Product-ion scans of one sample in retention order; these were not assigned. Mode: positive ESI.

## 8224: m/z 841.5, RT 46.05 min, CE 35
Peak m/z | 531.3 | 533.3 | 549.3 | 743.4 | 823.4
int | 1295 | 4545 | 4079 | 1651 | 9999

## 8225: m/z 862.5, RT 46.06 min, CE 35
Peak m/z | 453.2 | 537.2 | 538.3 | 565.3 | 566.3 | 778.4 | 832.5
int | 466 | 9999 | 6542 | 5439 | 3816 | 506 | 305

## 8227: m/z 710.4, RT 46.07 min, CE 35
Peak m/z | 211.1 | 374.4 | 395.5 | 407.1 | 455.0 | 455.9 | 494.9 | 495.7 | 496.5 | 500.4 | 501.5 | 508.3 | 567.4 | 598.6 | 639.3 | 651.5 | 678.9 | 683.4
int | 2529 | 2624 | 2287 | 3767 | 3693 | 8280 | 3200 | 2790 | 5229 | 9999 | 2269 | 3918 | 6240 | 4804 | 3928 | 7035 | 6825 | 2863

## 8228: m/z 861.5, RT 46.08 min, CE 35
Peak m/z | 453.2 | 537.2 | 538.3 | 565.2 | 699.4 | 777.4 | 831.4
int | 532 | 9999 | 415 | 5888 | 310 | 719 | 398

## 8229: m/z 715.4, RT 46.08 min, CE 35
Peak m/z | 465.3 | 491.2
int | 2773 | 9999

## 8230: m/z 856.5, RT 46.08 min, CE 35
Peak m/z | 353.3 | 381.2 | 471.4 | 533.3 | 563.2 | 565.3 | 595.3 | 613.1 | 627.3 | 645.2 | 659.4
int | 588 | 375 | 411 | 2097 | 465 | 796 | 6415 | 1930 | 9999 | 2169 | 3579

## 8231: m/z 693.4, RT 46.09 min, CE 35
Peak m/z | 303.1 | 350.3 | 377.1 | 449.3 | 464.5 | 519.2 | 520.4 | 521.2 | 567.5 | 577.4 | 587.8 | 595.6 | 609.3 | 632.4 | 633.3 | 637.6 | 674.3 | 675.1
int | 4367 | 2407 | 3066 | 2798 | 2453 | 7558 | 5512 | 6376 | 2114 | 1940 | 6088 | 3066 | 9999 | 2744 | 2450 | 2278 | 3142 | 3430

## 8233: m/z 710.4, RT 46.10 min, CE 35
Peak m/z | 266.3 | 308.4 | 350.1 | 353.8 | 362.3 | 384.2 | 395.3 | 463.5 | 496.2 | 497.5 | 507.4 | 624.9 | 629.3 | 636.5 | 638.1 | 639.4 | 651.4 | 678.7
int | 8085 | 4502 | 2510 | 2678 | 3271 | 4990 | 1622 | 7768 | 5092 | 2671 | 7309 | 1891 | 8417 | 4094 | 1892 | 9999 | 3767 | 6401

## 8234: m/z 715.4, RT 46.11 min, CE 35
Peak m/z | 465.1 | 491.2
int | 2527 | 9999

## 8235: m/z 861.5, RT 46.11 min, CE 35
Peak m/z | 453.2 | 537.3 | 565.2 | 699.3 | 777.4
int | 361 | 9999 | 5497 | 368 | 629

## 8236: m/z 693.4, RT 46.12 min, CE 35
Peak m/z | 221.3 | 335.9 | 401.3 | 414.0 | 415.4 | 475.5 | 521.4 | 560.2 | 568.0 | 571.3 | 586.0 | 611.0 | 616.3 | 649.2 | 661.3 | 664.4 | 665.6 | 674.4
int | 5292 | 9999 | 6166 | 2859 | 2477 | 2766 | 7509 | 6401 | 3640 | 4233 | 5009 | 3440 | 3840 | 5829 | 3615 | 5317 | 2298 | 4187

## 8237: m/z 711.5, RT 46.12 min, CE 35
Peak m/z | 363.4 | 385.2 | 419.3 | 427.3 | 447.0 | 475.2 | 483.5 | 487.4 | 532.2 | 566.9 | 567.5 | 599.1 | 599.9 | 613.5 | 640.4 | 648.2 | 683.5 | 689.3
int | 6772 | 2527 | 3232 | 2335 | 5434 | 3278 | 5546 | 2179 | 3957 | 2021 | 3278 | 9999 | 2888 | 3278 | 2447 | 2302 | 3049 | 4526

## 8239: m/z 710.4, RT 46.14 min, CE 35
Peak m/z | 347.1 | 363.2 | 418.1 | 447.3 | 462.5 | 481.5 | 496.4 | 497.3 | 500.6 | 508.3 | 533.7 | 577.2 | 597.6 | 598.6 | 638.3 | 639.3 | 666.4 | 692.5
int | 1836 | 2030 | 1600 | 2722 | 2700 | 2937 | 9999 | 1435 | 3493 | 6118 | 2580 | 2873 | 2856 | 4052 | 4274 | 1532 | 3049 | 5512

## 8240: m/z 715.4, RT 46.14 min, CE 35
Peak m/z | 465.1 | 491.2
int | 2439 | 9999

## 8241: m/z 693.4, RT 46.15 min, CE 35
Peak m/z | 287.3 | 309.2 | 321.0 | 377.5 | 414.5 | 472.2 | 520.2 | 521.3 | 553.4 | 573.3 | 611.4 | 649.3 | 651.9 | 661.2 | 675.6
int | 1857 | 862 | 974 | 2447 | 1234 | 2712 | 9999 | 4231 | 2954 | 2893 | 854 | 3008 | 3012 | 2418 | 4765

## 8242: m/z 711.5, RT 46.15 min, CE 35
Peak m/z | 227.4 | 231.4 | 239.4 | 255.4 | 323.1 | 371.1 | 481.4 | 497.5 | 500.4 | 523.1 | 549.5 | 567.3 | 573.3 | 598.3 | 599.0 | 642.5 | 648.2 | 693.6
int | 3325 | 3776 | 3098 | 3889 | 7968 | 6508 | 6186 | 5214 | 4108 | 5810 | 4333 | 4494 | 4170 | 7182 | 9999 | 6669 | 4104 | 8300

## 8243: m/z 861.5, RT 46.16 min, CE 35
Peak m/z | 537.2 | 538.2 | 565.2 | 699.3 | 777.4
int | 9999 | 344 | 5854 | 308 | 528

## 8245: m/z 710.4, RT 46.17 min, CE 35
Peak m/z | 318.5 | 413.5 | 414.1 | 430.3 | 474.2 | 481.2 | 482.6 | 483.5 | 495.4 | 496.6 | 499.1 | 549.3 | 598.7 | 614.3 | 636.2 | 639.4 | 651.3 | 692.5
int | 1854 | 1590 | 2087 | 2490 | 2430 | 1471 | 4201 | 2323 | 2088 | 6010 | 1797 | 8485 | 9999 | 2817 | 2580 | 4794 | 3935 | 5078

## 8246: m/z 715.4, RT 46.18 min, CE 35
Peak m/z | 465.2 | 491.2
int | 2737 | 9999

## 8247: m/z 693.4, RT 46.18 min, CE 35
Peak m/z | 275.6 | 295.5 | 353.3 | 377.4 | 413.9 | 437.2 | 499.5 | 519.6 | 520.4 | 521.2 | 525.4 | 565.4 | 583.5 | 610.8 | 633.5 | 638.2 | 651.5 | 675.4
int | 1704 | 1257 | 1180 | 827 | 6982 | 4060 | 2002 | 1289 | 9999 | 6025 | 1932 | 1224 | 536 | 499 | 1472 | 578 | 611 | 3542

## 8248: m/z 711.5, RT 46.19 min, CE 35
Peak m/z | 315.1 | 419.1 | 445.3 | 455.4 | 457.2 | 487.4 | 495.3 | 496.5 | 540.4 | 549.3 | 595.3 | 599.2 | 609.2 | 652.4 | 668.5 | 679.2 | 693.2 | 693.9
int | 1955 | 5214 | 5214 | 3891 | 6415 | 1817 | 2455 | 3552 | 2231 | 1562 | 3501 | 9999 | 3022 | 2444 | 5873 | 4465 | 9315 | 4223

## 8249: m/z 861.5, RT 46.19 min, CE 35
Peak m/z | 537.3 | 538.4 | 565.3 | 566.3 | 699.5 | 777.4
int | 9999 | 345 | 5693 | 304 | 342 | 595

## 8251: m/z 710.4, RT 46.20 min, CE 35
Peak m/z | 315.4 | 317.4 | 350.3 | 398.2 | 455.2 | 481.6 | 495.4 | 496.2 | 497.4 | 507.1 | 597.3 | 598.7 | 615.5 | 642.3 | 654.5 | 666.6 | 678.5 | 692.0
int | 3527 | 2436 | 5898 | 3547 | 9511 | 2378 | 4023 | 6508 | 4489 | 2639 | 9999 | 6430 | 3618 | 2944 | 5444 | 4367 | 3386 | 6689

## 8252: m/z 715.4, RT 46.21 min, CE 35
Peak m/z | 465.2 | 491.2
int | 2861 | 9999

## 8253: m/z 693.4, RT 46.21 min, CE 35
Peak m/z | 261.4 | 309.5 | 351.2 | 399.8 | 406.4 | 485.3 | 519.4 | 520.2 | 521.3 | 568.2 | 609.6 | 611.2 | 645.1 | 649.2 | 661.5 | 665.3 | 675.0 | 675.7
int | 1799 | 3520 | 2270 | 2486 | 1970 | 3171 | 3672 | 4526 | 9999 | 3459 | 1626 | 1678 | 1753 | 2311 | 6611 | 3686 | 3584 | 4658

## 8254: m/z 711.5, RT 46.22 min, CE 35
Peak m/z | 347.4 | 362.1 | 363.1 | 418.6 | 419.3 | 467.3 | 474.4 | 505.9 | 512.7 | 547.4 | 557.3 | 591.5 | 598.6 | 599.2 | 613.2 | 637.3 | 640.4 | 692.8
int | 3254 | 3347 | 6791 | 4565 | 3542 | 3679 | 3386 | 3003 | 3379 | 7787 | 4416 | 3757 | 5175 | 7114 | 9999 | 4311 | 2951 | 6450

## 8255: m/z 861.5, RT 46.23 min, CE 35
Peak m/z | 537.2 | 565.2 | 566.4 | 777.4
int | 9999 | 5532 | 315 | 402

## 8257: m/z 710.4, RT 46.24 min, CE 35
Peak m/z | 313.2 | 447.0 | 454.3 | 456.3 | 481.3 | 482.3 | 496.5 | 501.3 | 537.4 | 541.4 | 551.6 | 623.6 | 638.6 | 641.6 | 651.0 | 682.5 | 691.3 | 693.5
int | 3383 | 2459 | 2234 | 9999 | 5468 | 7099 | 6825 | 3667 | 3806 | 3940 | 5200 | 2475 | 3313 | 3376 | 5219 | 3117 | 3144 | 2411

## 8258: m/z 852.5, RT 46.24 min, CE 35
Peak m/z | 525.5 | 535.5 | 539.3 | 540.1 | 553.8 | 568.4 | 623.5 | 641.3 | 655.4 | 667.9 | 672.9 | 723.3 | 731.7 | 732.6 | 763.5 | 764.4 | 794.4 | 842.9
int | 2749 | 1108 | 7636 | 9999 | 2344 | 1586 | 1159 | 2065 | 1318 | 1434 | 1910 | 1446 | 4375 | 4643 | 2483 | 1155 | 3098 | 1836

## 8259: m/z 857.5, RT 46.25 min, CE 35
Peak m/z | 533.3 | 534.2 | 565.2
int | 9999 | 360 | 5610

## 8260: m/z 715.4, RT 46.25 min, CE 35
Peak m/z | 465.2 | 491.2
int | 2688 | 9999

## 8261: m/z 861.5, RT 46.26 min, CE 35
Peak m/z | 535.4 | 537.2 | 565.2 | 699.4 | 777.4
int | 372 | 9999 | 6059 | 326 | 540

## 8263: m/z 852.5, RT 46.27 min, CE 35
Peak m/z | 525.3 | 526.3 | 539.3 | 540.4 | 553.4 | 554.4 | 623.3 | 627.4 | 641.2 | 673.0 | 731.6 | 732.5 | 733.8 | 765.0 | 766.3 | 793.3 | 824.2 | 834.5
int | 2325 | 2903 | 7255 | 5898 | 2411 | 4055 | 2429 | 2235 | 2551 | 6157 | 9999 | 4838 | 3076 | 3257 | 2174 | 4624 | 2315 | 4060

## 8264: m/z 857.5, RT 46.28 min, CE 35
Peak m/z | 533.3 | 565.2 | 695.3
int | 9999 | 7231 | 376

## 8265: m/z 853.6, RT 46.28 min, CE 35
Peak m/z | 275.1 | 526.4 | 541.1 | 560.7 | 561.4 | 576.0 | 595.4 | 597.5 | 627.4 | 681.2 | 693.4 | 733.6 | 738.8 | 751.8 | 793.9 | 795.8 | 831.4 | 835.5
int | 4834 | 6152 | 4089 | 4628 | 3257 | 2990 | 6371 | 3154 | 3069 | 3098 | 3042 | 9999 | 3794 | 3982 | 8158 | 3039 | 3095 | 7089

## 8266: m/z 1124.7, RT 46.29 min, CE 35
Peak m/z | 995.5 | 1038.6 | 1065.7 | 1066.6 | 1096.7 | 1105.9 | 1106.6
int | 707 | 321 | 2298 | 9999 | 367 | 608 | 2328

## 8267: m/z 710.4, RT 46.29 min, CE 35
Peak m/z | 281.4 | 380.0 | 386.1 | 388.7 | 408.8 | 419.0 | 437.2 | 481.6 | 495.3 | 496.3 | 511.4 | 593.2 | 597.4 | 623.6 | 640.6 | 651.5 | 678.5 | 692.8
int | 1860 | 1797 | 5761 | 9652 | 3032 | 3237 | 3298 | 3115 | 7958 | 9999 | 2553 | 2245 | 2512 | 2607 | 4179 | 1725 | 3715 | 3066

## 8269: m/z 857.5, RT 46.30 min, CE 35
Peak m/z | 533.3 | 534.2 | 565.2 | 566.2 | 695.4
int | 9999 | 396 | 9228 | 401 | 319

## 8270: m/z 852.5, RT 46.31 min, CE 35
Peak m/z | 505.4 | 523.3 | 525.2 | 539.2 | 540.3 | 553.4 | 567.3 | 655.1 | 711.5 | 731.5 | 732.6 | 733.6 | 763.3 | 764.4 | 793.6 | 819.6 | 833.2 | 834.5
int | 2934 | 2240 | 8012 | 3635 | 3960 | 5014 | 3723 | 2084 | 3589 | 9999 | 9555 | 2374 | 2470 | 3069 | 2256 | 2837 | 7026 | 3989

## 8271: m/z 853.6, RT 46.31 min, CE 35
Peak m/z | 330.4 | 370.1 | 407.0 | 471.5 | 526.8 | 541.5 | 561.2 | 575.9 | 613.2 | 625.6 | 629.5 | 633.2 | 661.3 | 695.1 | 762.6 | 793.5 | 795.7 | 835.5
int | 4043 | 5048 | 3117 | 3347 | 3103 | 5859 | 9999 | 3667 | 6669 | 2866 | 5058 | 3845 | 4594 | 4829 | 3652 | 4687 | 3974 | 4709

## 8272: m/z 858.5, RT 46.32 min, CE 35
Peak m/z | 533.2 | 534.3 | 565.2 | 566.3 | 696.5
int | 9613 | 6425 | 9999 | 7201 | 432

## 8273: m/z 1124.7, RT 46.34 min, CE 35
Peak m/z | 994.5 | 995.5 | 1038.6 | 1065.6 | 1066.6 | 1096.6 | 1105.5 | 1106.6
int | 377 | 691 | 434 | 4328 | 9999 | 370 | 1014 | 2695

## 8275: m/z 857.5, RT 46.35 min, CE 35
Peak m/z | 533.3 | 565.2 | 566.3 | 695.4
int | 8451 | 9999 | 431 | 389

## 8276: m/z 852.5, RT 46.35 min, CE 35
Peak m/z | 447.2 | 525.2 | 526.2 | 539.1 | 540.4 | 561.5 | 567.5 | 568.6 | 570.2 | 682.8 | 696.3 | 731.7 | 732.6 | 733.8 | 778.0 | 793.4 | 820.4 | 834.4
int | 4126 | 9999 | 4553 | 2203 | 4570 | 2103 | 4362 | 3149 | 2153 | 2176 | 2339 | 7240 | 9662 | 4401 | 2228 | 2467 | 3552 | 5366

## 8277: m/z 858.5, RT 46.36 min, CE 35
Peak m/z | 533.3 | 534.3 | 565.2 | 566.3 | 696.4
int | 8197 | 4499 | 9999 | 4902 | 304

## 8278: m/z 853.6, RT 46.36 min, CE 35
Peak m/z | 287.1 | 512.2 | 561.3 | 562.2 | 574.9 | 585.6 | 609.0 | 613.3 | 627.5 | 629.7 | 691.7 | 695.4 | 793.5 | 795.4 | 817.1 | 821.8 | 834.0 | 835.5
int | 3435 | 3435 | 7870 | 4025 | 5473 | 7026 | 4221 | 9999 | 4587 | 4018 | 8422 | 4250 | 9291 | 4777 | 8529 | 5898 | 4287 | 5117

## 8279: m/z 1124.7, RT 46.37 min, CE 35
Peak m/z | 994.5 | 995.5 | 1038.6 | 1065.6 | 1066.6 | 1096.6 | 1105.5 | 1106.6
int | 371 | 781 | 406 | 4121 | 9999 | 325 | 873 | 2602

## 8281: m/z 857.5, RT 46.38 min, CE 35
Peak m/z | 533.2 | 534.2 | 565.2 | 566.3
int | 7304 | 301 | 9999 | 556

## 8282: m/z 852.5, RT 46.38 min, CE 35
Peak m/z | 421.9 | 433.3 | 525.4 | 539.3 | 569.5 | 582.2 | 626.3 | 673.4 | 688.5 | 731.4 | 732.5 | 738.6 | 763.5 | 793.4 | 794.3 | 817.2 | 834.4 | 835.8
int | 1141 | 1207 | 2074 | 1422 | 1428 | 1039 | 2147 | 1549 | 1073 | 1478 | 9999 | 1002 | 1080 | 2274 | 975 | 1276 | 1965 | 1760

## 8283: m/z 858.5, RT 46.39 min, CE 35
Peak m/z | 533.2 | 534.3 | 565.3 | 566.3
int | 6908 | 3374 | 9999 | 4536

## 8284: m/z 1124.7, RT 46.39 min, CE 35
Peak m/z | 995.6 | 1066.5 | 1096.7 | 1106.1 | 1106.7
int | 776 | 9999 | 355 | 616 | 1947

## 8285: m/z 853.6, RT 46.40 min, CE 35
Peak m/z | 433.4 | 561.3 | 568.6 | 585.3 | 597.3 | 599.4 | 613.4 | 629.4 | 691.5 | 733.5 | 758.0 | 766.0 | 777.6 | 794.6 | 816.4 | 817.4 | 821.9 | 835.5
int | 2546 | 3051 | 5541 | 6567 | 3266 | 3735 | 9999 | 6816 | 4189 | 7079 | 7055 | 4902 | 3901 | 3393 | 2844 | 8144 | 3908 | 9428

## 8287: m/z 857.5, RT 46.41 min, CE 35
Peak m/z | 533.2 | 565.3 | 566.4
int | 7206 | 9999 | 339

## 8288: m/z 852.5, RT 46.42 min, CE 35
Peak m/z | 388.7 | 523.6 | 525.4 | 526.3 | 539.2 | 554.6 | 568.1 | 657.5 | 668.2 | 731.4 | 732.6 | 763.9 | 785.3 | 793.7 | 794.7 | 833.1 | 834.5 | 835.5
int | 1510 | 1329 | 5029 | 2505 | 3742 | 1280 | 1334 | 1675 | 1202 | 1171 | 9999 | 1946 | 1463 | 1816 | 3022 | 2707 | 2783 | 1179

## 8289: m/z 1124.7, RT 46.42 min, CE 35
Peak m/z | 994.7 | 995.6 | 1038.6 | 1065.5 | 1066.6 | 1096.7 | 1105.7 | 1106.6
int | 467 | 601 | 455 | 4748 | 9999 | 365 | 1016 | 2771

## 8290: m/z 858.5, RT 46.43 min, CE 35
Peak m/z | 533.3 | 534.3 | 565.3 | 566.3
int | 6738 | 1892 | 9999 | 3662

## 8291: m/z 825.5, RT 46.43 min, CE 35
Peak m/z | 533.2 | 534.2
int | 9999 | 304

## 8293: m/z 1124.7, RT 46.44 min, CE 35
Peak m/z | 864.5 | 994.5 | 995.6 | 1038.6 | 1065.8 | 1066.6 | 1096.6 | 1105.9 | 1106.6
int | 308 | 311 | 783 | 561 | 2915 | 9999 | 382 | 546 | 2663

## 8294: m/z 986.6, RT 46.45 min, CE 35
Peak m/z | 405.2 | 497.3 | 567.3 | 568.3 | 659.3 | 660.3 | 729.2 | 730.2 | 823.4 | 824.4 | 825.4 | 915.4
int | 304 | 472 | 732 | 364 | 4348 | 1977 | 9999 | 3757 | 1153 | 978 | 414 | 457

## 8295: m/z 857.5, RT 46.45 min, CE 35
Peak m/z | 533.2 | 565.3 | 695.4 | 839.3
int | 6318 | 9999 | 410 | 318

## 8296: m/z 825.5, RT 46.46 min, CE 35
Peak m/z | 533.2
int | 9999

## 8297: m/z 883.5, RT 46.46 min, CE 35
Peak m/z | 453.3 | 505.2 | 533.2 | 591.3 | 592.2 | 605.3 | 619.3 | 647.3 | 673.4 | 687.3 | 717.4 | 721.4 | 745.3 | 757.4 | 785.3 | 813.4
int | 528 | 7973 | 5151 | 9999 | 317 | 471 | 3503 | 503 | 562 | 480 | 427 | 579 | 3986 | 798 | 443 | 1289

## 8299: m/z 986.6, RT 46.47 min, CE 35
Peak m/z | 405.2 | 497.3 | 567.3 | 568.4 | 659.3 | 660.3 | 729.3 | 730.3 | 823.5 | 824.5 | 915.4
int | 367 | 538 | 1009 | 442 | 4672 | 1875 | 9999 | 3134 | 1377 | 792 | 353

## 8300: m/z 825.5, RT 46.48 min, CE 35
Peak m/z | 533.3 | 534.2
int | 9999 | 377

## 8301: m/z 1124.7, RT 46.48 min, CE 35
Peak m/z | 994.5 | 995.7 | 1038.7 | 1065.6 | 1066.6 | 1096.7 | 1105.7 | 1106.6
int | 330 | 635 | 395 | 4082 | 9999 | 402 | 990 | 2492

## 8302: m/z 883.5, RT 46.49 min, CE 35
Peak m/z | 453.2 | 505.2 | 521.3 | 533.3 | 591.3 | 605.3 | 619.2 | 647.3 | 673.2 | 687.4 | 715.3 | 721.4 | 745.3 | 757.4 | 785.4 | 813.3
int | 488 | 7353 | 367 | 5053 | 9999 | 350 | 3942 | 377 | 635 | 483 | 317 | 682 | 4272 | 831 | 518 | 1229

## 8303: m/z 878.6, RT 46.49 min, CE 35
Peak m/z | 335.4 | 347.2 | 481.3 | 482.3 | 551.2 | 552.4 | 553.3 | 554.4 | 565.3 | 566.3 | 567.3 | 568.3 | 716.4 | 794.5
int | 319 | 369 | 900 | 499 | 1197 | 879 | 9086 | 6108 | 9999 | 7172 | 1788 | 968 | 504 | 562

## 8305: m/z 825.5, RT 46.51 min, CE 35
Peak m/z | 533.2
int | 9999

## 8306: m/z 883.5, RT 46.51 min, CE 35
Peak m/z | 453.2 | 505.2 | 533.3 | 591.3 | 605.3 | 619.3 | 673.4 | 687.4 | 717.3 | 721.5 | 745.3 | 757.5 | 785.4 | 813.3
int | 515 | 6567 | 5366 | 9999 | 475 | 3049 | 608 | 470 | 337 | 505 | 4548 | 507 | 445 | 1071

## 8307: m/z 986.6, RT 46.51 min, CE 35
Peak m/z | 497.3 | 567.3 | 568.3 | 659.3 | 660.3 | 695.3 | 729.3 | 730.3 | 823.5 | 824.5 | 825.5 | 915.4
int | 427 | 1380 | 336 | 4804 | 1459 | 654 | 9999 | 3706 | 1570 | 793 | 557 | 321

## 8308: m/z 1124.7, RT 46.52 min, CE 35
Peak m/z | 994.5 | 995.5 | 1038.6 | 1065.6 | 1066.6 | 1096.7 | 1105.7 | 1106.7
int | 459 | 825 | 455 | 5248 | 9999 | 347 | 1271 | 2558

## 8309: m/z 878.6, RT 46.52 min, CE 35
Peak m/z | 348.3 | 425.5 | 481.3 | 482.3 | 551.2 | 552.2 | 553.3 | 554.3 | 565.3 | 566.3 | 567.3 | 568.3 | 715.7 | 716.4 | 717.5 | 750.2 | 794.4
int | 352 | 461 | 635 | 517 | 2676 | 2320 | 9999 | 9120 | 9237 | 8232 | 4563 | 3896 | 447 | 568 | 302 | 424 | 789

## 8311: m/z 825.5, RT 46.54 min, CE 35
Peak m/z | 533.2 | 534.1
int | 9999 | 325

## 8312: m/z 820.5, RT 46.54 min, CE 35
Peak m/z | 493.2 | 506.2 | 507.3 | 508.3 | 554.9 | 635.1 | 640.8 | 641.6 | 657.9 | 682.3 | 733.4 | 734.4 | 761.1 | 774.8 | 779.6 | 788.0 | 801.4 | 802.3
int | 2575 | 3708 | 3349 | 2385 | 2394 | 2883 | 3940 | 2289 | 2221 | 3493 | 9999 | 2988 | 2910 | 2622 | 2486 | 5180 | 5776 | 7314

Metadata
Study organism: Arabidopsis thaliana
MS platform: LTQ-FT (Thermo Fisher Scientific)
Sample: isolate: KDRI2022_SE20_AT0001; tissue: leaf; organism: Arabidopsis thaliana; genotype: wild-type
Dataset: Arabidopsis thaliana leaf metabolite analysis for a software test
Accession: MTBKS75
